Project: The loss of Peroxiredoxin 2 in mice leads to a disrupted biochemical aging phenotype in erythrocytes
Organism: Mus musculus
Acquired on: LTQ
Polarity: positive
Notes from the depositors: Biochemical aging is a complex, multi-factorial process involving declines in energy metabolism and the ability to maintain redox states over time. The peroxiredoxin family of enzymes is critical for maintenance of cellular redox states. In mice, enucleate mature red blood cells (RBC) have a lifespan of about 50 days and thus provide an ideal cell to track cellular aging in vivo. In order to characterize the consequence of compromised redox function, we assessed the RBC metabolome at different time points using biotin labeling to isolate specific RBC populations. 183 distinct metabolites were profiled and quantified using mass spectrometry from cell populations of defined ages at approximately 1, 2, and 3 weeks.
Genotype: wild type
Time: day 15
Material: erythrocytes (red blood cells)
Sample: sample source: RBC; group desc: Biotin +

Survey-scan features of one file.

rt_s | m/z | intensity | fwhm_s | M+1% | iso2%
337 | 708.5 | 3.4e4 | 6 | - | -
337 | 148.1 | 2.3e4 | 3 | - | -
337 | 714.5 | 2.3e4 | 2 | - | -
337 | 748.2 | 2.0e4 | 5 | - | -
337 | 843.4 | 2.0e4 | 3 | - | -
337 | 194.3 | 1.3e4 | 7 | - | -
338 | 497.3 | 5.2e4 | 2 | - | -
338 | 893.5 | 4.8e4 | 2 | - | -
338 | 558.0 | 2.3e4 | 3 | - | -
338 | 854.5 | 2.2e4 | 6 | - | -
338 | 511.8 | 2.2e4 | 3 | - | -
338 | 877.2 | 2.0e4 | 3 | - | -
338 | 312.2 | 2.0e4 | 4 | - | -
338 | 322.6 | 1.9e4 | 3 | - | -
338 | 468.2 | 1.9e4 | 2 | - | -
338 | 531.6 | 1.9e4 | 3 | - | -
338 | 344.4 | 1.8e4 | 4 | - | -
338 | 614.5 | 1.6e4 | 2 | - | -
338 | 615.7 | 1.4e4 | 2 | - | -
338 | 466.2 | 1.3e4 | 5 | - | -
338 | 260.1 | 1.3e4 | 7 | - | -
338 | 115.1 | 1.1e4 | 4 | - | -
338 | 470.3 | 5.1e4 | 2 | - | -
338 | 539.5 | 4.9e4 | 1 | - | -
338 | 889.5 | 4.7e4 | 2 | - | -
338 | 484.2 | 4.3e4 | 4 | 23 | -
338 | 787.1 | 2.9e4 | 2 | - | -
338 | 487.6 | 2.8e4 | 4 | - | -
338 | 526.2 | 2.7e4 | 3 | - | -
338 | 850.2 | 2.6e4 | 4 | - | -
338 | 191.2 | 2.1e4 | 9 | - | -
338 | 532.4 | 2.0e4 | 2 | - | -
338 | 569.3 | 1.7e4 | 8 | - | -
338 | 479.1 | 1.6e4 | 5 | - | -
338 | 913.7 | 1.6e4 | 4 | - | -
338 | 575.5 | 1.3e4 | 7 | - | -
338 | 610.5 | 1.2e4 | 2 | - | -
338 | 713.4 | 1.1e4 | 4 | - | -
339 | 438.3 | 5.9e4 | 2 | - | -
339 | 482.4 | 3.8e4 | 3 | - | -
339 | 818.1 | 3.1e4 | 6 | - | -
339 | 477.7 | 3.0e4 | 5 | - | -
339 | 483.4 | 2.9e4 | 5 | - | -
339 | 788.4 | 2.7e4 | 3 | - | -
339 | 282.2 | 2.4e4 | 5 | - | -
339 | 886.8 | 2.1e4 | 4 | - | -
339 | 367.2 | 1.7e4 | 4 | - | -
339 | 474.2 | 1.2e4 | 5 | - | -
339 | 249.2 | 1.1e4 | 4 | - | -
339 | 867.6 | 1.0e4 | 2 | - | -
339 | 399.4 | 3.8e4 | 3 | - | -
339 | 409.3 | 3.0e4 | 5 | - | -
339 | 434.2 | 2.7e4 | 3 | - | -
339 | 543.4 | 2.2e4 | 3 | - | -
339 | 212.2 | 2.1e4 | 7 | - | -
339 | 876.4 | 1.9e4 | 8 | - | -
339 | 549.4 | 1.5e4 | 2 | - | -
339 | 237.1 | 1.3e4 | 3 | - | -
339 | 422.2 | 1.2e4 | 3 | - | -
339 | 290.2 | 1.1e4 | 3 | - | -
339 | 700.9 | 1.0e4 | 4 | - | -
339 | 514.4 | 9.5e3 | 4 | - | -
339 | 435.2 | 4.1e4 | 2 | - | -
339 | 350.2 | 3.9e4 | 1 | - | -
339 | 392.1 | 3.7e4 | 9 | - | -
339 | 737.7 | 3.6e4 | 4 | - | -
339 | 363.3 | 3.3e4 | 3 | - | -
339 | 378.2 | 3.2e4 | 3 | - | -
339 | 436.2 | 3.1e4 | 6 | - | -
339 | 337.2 | 2.9e4 | 6 | - | -
339 | 306.3 | 2.7e4 | 3 | - | -
339 | 769.7 | 2.7e4 | 5 | - | -
339 | 740.7 | 2.0e4 | 2 | - | -
339 | 876.6 | 1.8e4 | 7 | - | -
339 | 295.2 | 1.8e4 | 4 | - | -
339 | 358.1 | 1.7e4 | 3 | - | -
339 | 163.2 | 1.5e4 | 3 | - | -
339 | 572.3 | 1.3e4 | 5 | - | -
339 | 258.2 | 1.3e4 | 6 | - | -
339 | 373.2 | 1.2e4 | 3 | - | -
339 | 700.4 | 1.1e4 | 3 | - | -
339 | 248.1 | 1.1e4 | 7 | - | -
339 | 505.0 | 1.1e4 | 3 | - | -
339 | 648.4 | 1.0e4 | 3 | - | -
339 | 863.7 | 1.0e4 | 5 | - | -
340 | 744.0 | 4.0e4 | 3 | - | -
340 | 755.7 | 3.2e4 | 4 | - | -
340 | 819.7 | 3.2e4 | 4 | - | -
340 | 336.5 | 2.8e4 | 12 | - | -
340 | 362.1 | 2.8e4 | 4 | - | -
340 | 678.4 | 2.3e4 | 3 | 52 | -
340 | 371.3 | 2.2e4 | 4 | - | -
340 | 314.2 | 2.2e4 | 3 | - | -
340 | 449.3 | 1.7e4 | 3 | - | -
340 | 381.2 | 1.5e4 | 4 | - | -
340 | 858.3 | 1.5e4 | 3 | - | -
340 | 518.2 | 1.5e4 | 4 | - | -
340 | 128.3 | 1.4e4 | 3 | - | -
340 | 250.2 | 1.3e4 | 2 | - | -
340 | 467.9 | 1.1e4 | 4 | - | -
